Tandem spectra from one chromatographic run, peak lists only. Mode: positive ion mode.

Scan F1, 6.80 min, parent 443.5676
m/z,abundance
441.2630,100
315.2047,81
429.3292,73
346.1917,70
349.1746,63
404.1840,63
357.1128,62
309.2874,61
383.3188,60
388.3254,56
347.2179,53
149.1284,52
226.0688,52
253.2163,48
272.1730,47
441.2057,46
278.1901,44
156.9803,43
209.1159,41
426.2385,41
426.3782,41
317.1826,39
287.2229,38
192.8872,37
426.3248,37
439.9069,37
320.9999,35
361.2043,35

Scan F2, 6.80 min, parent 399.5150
m/z,abundance
243.0863,100
207.8862,95
341.1933,95
358.1589,89
322.7778,78
368.7766,78
344.7050,75
341.2815,70
255.2277,67
371.3564,65
214.0797,63
334.1512,63
372.2542,63
283.1905,60
365.3000,60
283.2542,59
210.0463,57
121.1019,56
329.1904,56
341.2264,56
316.9629,51
315.2260,48
362.1049,46
397.2531,46
324.1806,43
327.1754,43
357.1880,43
271.1530,37

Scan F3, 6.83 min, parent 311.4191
m/z,abundance
130.9987,100
237.2096,100
165.1285,98
178.1179,96
309.1261,96
265.2520,94
271.1566,90
285.1530,87
308.1724,87
123.1205,85
108.0866,83
149.1261,81
125.1266,75
149.0678,73
255.1072,71
265.1418,60
291.1890,50
203.8439,44

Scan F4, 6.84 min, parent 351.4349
m/z,abundance
330.1508,100
335.2719,90
223.0896,88
232.9957,86
328.1437,81
349.1706,81
147.1182,79
293.1746,79
133.0996,76
123.1025,69
312.1454,69
334.7220,67
349.2654,62
199.8040,60
259.1651,60
231.1678,57
208.1642,55
251.1621,52
269.1184,47
131.0872,43
179.0667,34
182.1848,31
331.3450,31

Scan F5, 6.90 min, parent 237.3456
m/z,abundance
219.2085,100
185.1296,65
196.1172,58
135.1170,55
123.1136,54
177.1603,53
187.1166,48
130.9985,41
205.1240,40
149.1283,36
197.0769,36
174.0542,34
193.9941,34
227.0960,32
216.0814,27
149.1891,20
134.0956,9

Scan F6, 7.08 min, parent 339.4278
m/z,abundance
337.1031,100
270.2104,72
199.0402,62
128.9661,60
245.8523,58
273.2213,57
280.1652,57
321.2605,53
205.1185,51
148.1291,50
319.2451,50
201.1596,48
210.0897,47
337.1961,47
199.0205,43
251.2320,43
227.0547,40
317.1935,40
196.1063,38
298.1773,35
337.2399,35
128.9841,34
217.0362,33
279.9953,32
181.0536,27
305.9513,26
181.0161,21
334.7701,15

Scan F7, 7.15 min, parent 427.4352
m/z,abundance
409.3521,100
410.2303,96
369.2309,88
320.3652,79
344.1468,79
142.9382,73
311.2992,71
425.3551,70
179.0694,64
271.9592,64
197.1354,62
255.2337,62
328.0573,61
347.2545,61
393.3560,59
178.0989,55
225.0375,55
425.3067,55
180.2001,52
355.1559,50
308.1961,48
251.1022,41
143.0821,36

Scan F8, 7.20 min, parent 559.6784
m/z,abundance
557.4211,100
480.3955,89
372.2374,79
304.1461,78
280.1905,76
134.9975,75
162.9691,74
291.1196,72
387.8848,72
253.1868,68
554.3483,68
217.0762,67
273.2200,67
403.2827,67
321.1734,65
273.1783,64
513.2343,64
208.8878,63
182.0286,61
319.2222,61
383.2354,61
517.3898,61
134.0882,60
150.9460,60
294.1456,60
383.3134,60
557.3083,60
375.0027,58

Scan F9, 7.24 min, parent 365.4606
m/z,abundance
167.1043,100
157.1013,98
300.1503,93
327.7382,80
333.6978,76
363.1555,73
205.2052,71
125.0343,69
321.1472,69
285.1439,64
344.1853,64
324.6978,62
363.2465,62
198.9964,51
363.3034,45
235.1313,40
271.2198,40
193.1899,29
257.8103,27
339.2566,11

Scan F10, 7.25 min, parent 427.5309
m/z,abundance
391.7097,100
187.0963,95
293.2239,89
298.2676,82
120.0806,80
257.1366,76
203.1467,75
349.1906,75
347.3043,73
386.2471,73
410.2922,71
365.2554,67
411.3731,67
167.1429,65
405.1776,65
422.0473,64
385.1764,62
309.1730,58
259.0738,55
425.3977,55
325.2969,53
374.7086,53
335.6562,47
425.3484,44
337.7995,40
391.3278,40
179.1029,36
228.8308,33

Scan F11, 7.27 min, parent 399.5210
m/z,abundance
311.2922,100
116.0870,65
397.2141,65
323.1861,60
84.9128,58
109.1015,58
381.2884,56
235.1615,52
338.3405,52
375.2013,52
157.1610,51
254.0253,51
371.3570,51
381.1291,51
115.0880,49
310.3037,49
339.2414,48
357.1924,48
381.2457,48
183.1031,46
229.0292,46
279.2340,45
274.1733,42
282.2746,42
355.1870,42
240.7599,39
382.3459,39
397.2934,39

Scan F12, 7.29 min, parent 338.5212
m/z,abundance
303.3026,100
276.1772,87
321.3136,87
93.0722,77
109.1349,72
322.3232,72
336.2820,67
141.1268,64
271.9970,64
278.2412,63
235.2412,61
250.1368,61
123.1127,60
189.1677,60
153.1388,56
254.2794,56
233.0824,52
233.2282,52
321.2507,52
198.1917,51
280.2695,51
307.1890,49
212.1957,48
237.2229,47
321.2793,45
296.2916,44
253.0625,43
273.0909,41

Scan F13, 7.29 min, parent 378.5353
m/z,abundance
111.0368,100
357.7422,90
161.1322,86
249.0554,82
321.8537,82
356.7455,82
239.2314,78
350.2623,78
168.1683,74
313.8227,73
134.9948,69
330.1562,65
361.2659,63
114.0616,59
174.1317,59
376.6910,51
95.0986,43
281.1462,43
323.0793,41
376.8996,41
376.2046,35

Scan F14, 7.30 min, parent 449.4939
m/z,abundance
369.2965,100
370.2963,21
293.1319,9
371.3005,8
134.0486,8
118.0009,7
370.3355,7
147.1318,6
314.9991,6
368.8273,6
369.2554,6
291.2001,6
316.2666,6
134.1177,5
388.2363,5
159.0727,5
299.8161,5
310.0974,5
375.1864,5
392.1943,5
447.1068,5
253.0815,4
353.2664,4
256.2345,4
369.9057,4
334.2033,4
428.3495,4
431.3445,4

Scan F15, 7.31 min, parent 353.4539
m/z,abundance
189.2434,100
327.3022,100
104.8798,89
325.3750,84
177.0226,82
186.9859,78
293.2457,76
267.0265,73
223.1617,71
148.9078,69
304.7153,69
134.1615,65
94.1080,64
233.1814,62
254.1440,60
259.2492,60
313.2409,58
327.3670,58
351.4199,58
260.0028,56

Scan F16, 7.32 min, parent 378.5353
m/z,abundance
356.4334,100
334.8709,76
356.9369,72
360.4313,63
357.0650,60
307.3650,53
149.1775,50
159.0669,49
286.1455,49
335.4101,45
336.2527,45
332.3807,44
369.4153,44
360.3898,42
143.9563,38
203.2005,38
351.0916,37
295.2155,29
376.6575,23
252.2565,13

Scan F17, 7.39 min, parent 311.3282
m/z,abundance
161.0948,100
135.0427,70
177.0514,40
243.1510,40
115.0568,36
162.1019,36
105.0675,35
128.0634,34
131.0848,34
258.8639,34
180.8122,33
309.2342,32
118.0945,30
299.8108,28
309.1646,27
122.0692,26
194.7817,26
203.0996,25
145.8274,24
179.1732,23
237.1108,23
297.0163,22
188.1493,21
108.0511,19
148.1190,18
162.1525,16
145.8730,15
207.9833,15

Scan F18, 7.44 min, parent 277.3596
m/z,abundance
149.0975,100
121.0795,53
121.1014,52
275.1116,52
219.2127,51
257.1151,50
261.2216,50
148.8509,48
161.0544,47
93.0686,46
137.0908,41
249.0813,41
176.9610,40
195.1341,40
238.1808,39
243.2063,39
273.1312,38
137.1328,36
237.1133,32
260.0813,32
264.0659,29
153.0802,27
233.2168,22
121.1408,10

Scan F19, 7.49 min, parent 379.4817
m/z,abundance
321.1990,100
289.2479,83
156.9801,78
377.2681,65
362.3466,63
105.0688,60
200.0909,59
374.7339,59
175.8594,57
118.9805,56
237.2641,55
162.1399,54
357.1911,54
376.7704,48
309.8294,45
377.2263,45
239.8671,44
275.1679,44
271.2372,43
359.2888,41
231.7702,39
349.1814,37
359.1493,37
309.1748,35
149.0382,32
363.1917,32
237.9787,29
299.1463,28

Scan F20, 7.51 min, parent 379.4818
m/z,abundance
250.0832,100
232.0740,45
341.2660,42
299.1517,37
377.2724,35
268.8376,33
337.1652,33
217.0180,32
291.1608,32
219.1277,32
137.0259,31
282.1695,30
362.3160,30
377.3033,29
152.9968,28
289.2648,28
132.0250,27
140.9904,27
251.0420,26
356.1988,26
198.2291,26
337.2456,26
345.0884,26
357.2473,26
356.1650,25
251.0857,25
354.3161,23
301.1420,23

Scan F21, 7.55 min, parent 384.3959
m/z,abundance
368.3911,100
272.0660,84
264.1990,71
248.9437,67
244.1542,63
294.1291,63
342.1820,63
109.0960,62
343.2208,61
131.9885,59
144.9828,59
360.1983,59
162.9796,58
351.3412,58
176.9852,54
292.1396,54
287.0403,52
340.2560,52
158.1064,51
337.2055,51
183.0748,49
363.3319,49
343.1765,48
318.0614,45
362.7367,45
200.0290,44
344.1873,44
156.0938,42

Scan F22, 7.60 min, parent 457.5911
m/z,abundance
283.2606,100
284.2635,62
455.3345,47
248.1658,40
234.0852,36
299.1049,35
442.2086,34
417.0327,33
455.2787,32
345.2032,32
104.9852,29
146.0894,28
235.0777,28
393.2138,28
283.2134,28
338.2953,28
396.7332,27
423.3547,27
215.1199,26
230.1463,26
267.1927,26
369.1504,26
393.2572,26
407.1654,26
443.2767,26
142.0628,25
317.2032,25
233.0715,25

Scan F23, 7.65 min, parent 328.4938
m/z,abundance
308.9060,100
326.2649,84
325.2706,82
123.1336,80
285.2770,69
186.1517,66
200.0687,64
310.3029,62
268.2708,61
133.0837,54
282.2804,51
277.1821,43
234.9439,34
93.0690,26
234.8189,18

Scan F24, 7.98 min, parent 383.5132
m/z,abundance
381.2979,100
359.1917,28
341.1825,23
172.9883,17
187.0115,15
231.0483,15
105.9524,15
170.9921,15
338.3382,14
368.3810,14
358.2058,14
160.0297,14
142.9616,12
281.7171,12
358.8613,12
123.1209,12
159.0320,12
381.2081,12
363.1864,12
340.1812,11
201.0193,11
207.0503,11
340.3501,11
221.7556,10
349.2692,10
365.2979,10
229.1016,10
297.2515,10

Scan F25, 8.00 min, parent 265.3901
m/z,abundance
247.2387,100
125.1338,63
135.1143,59
137.1304,44
149.1315,43
252.8693,41
165.1598,40
128.1544,38
123.1231,36
237.1859,31
105.0695,22

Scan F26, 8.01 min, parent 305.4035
m/z,abundance
111.1178,100
136.0805,94
119.0182,92
303.0982,92
167.0318,89
244.1278,87
236.0381,83
213.0397,81
149.1315,72
303.1432,72
260.2087,68
289.1936,64
257.2131,43
239.7423,30

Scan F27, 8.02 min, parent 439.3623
m/z,abundance
437.3250,100
172.1150,34
287.1771,29
199.1252,26
177.1082,26
106.9810,25
144.0724,24
148.0231,24
177.1347,24
252.9770,23
437.2390,23
219.9961,22
371.1665,22
354.6784,20
224.9523,19
243.2147,19
375.2989,19
396.2367,19
417.7306,19
397.1799,19
399.1771,19
423.9637,19
116.0500,19
400.4503,19
221.8030,18
118.0477,18
374.9906,18
404.8302,18

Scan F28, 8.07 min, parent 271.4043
m/z,abundance
95.0840,100
123.1151,60
135.0030,60
269.1064,60
117.0895,58
167.1780,57
125.0890,56
269.1587,54
128.9595,52
151.1475,51
107.0837,47
191.1923,45
111.1145,44
229.0469,43
189.9997,40
269.1978,40
97.0635,38
177.1846,37
117.9545,36
268.0695,30
233.2214,29
265.8101,19
164.8042,9

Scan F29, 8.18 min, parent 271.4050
m/z,abundance
174.1956,100
160.1730,91
154.0498,83
265.3045,72
269.2443,46
233.2760,26
135.1439,19
190.8106,9

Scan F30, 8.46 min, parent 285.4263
m/z,abundance
143.1089,100
181.1477,91
177.9457,85
103.0740,79
181.1906,77
188.1776,77
187.1690,75
103.0902,74
125.0935,74
216.9253,70
123.1119,66
230.2229,64
121.1044,53
229.2217,32
216.9752,15

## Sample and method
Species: Homo sapiens
Acquired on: maXis
Sample: material: skin swab; method: electrospray ionization (positive), C18 reverse phase, maXis Impact; extract: ethanol-water (1:1); clinical group: healthy
Title: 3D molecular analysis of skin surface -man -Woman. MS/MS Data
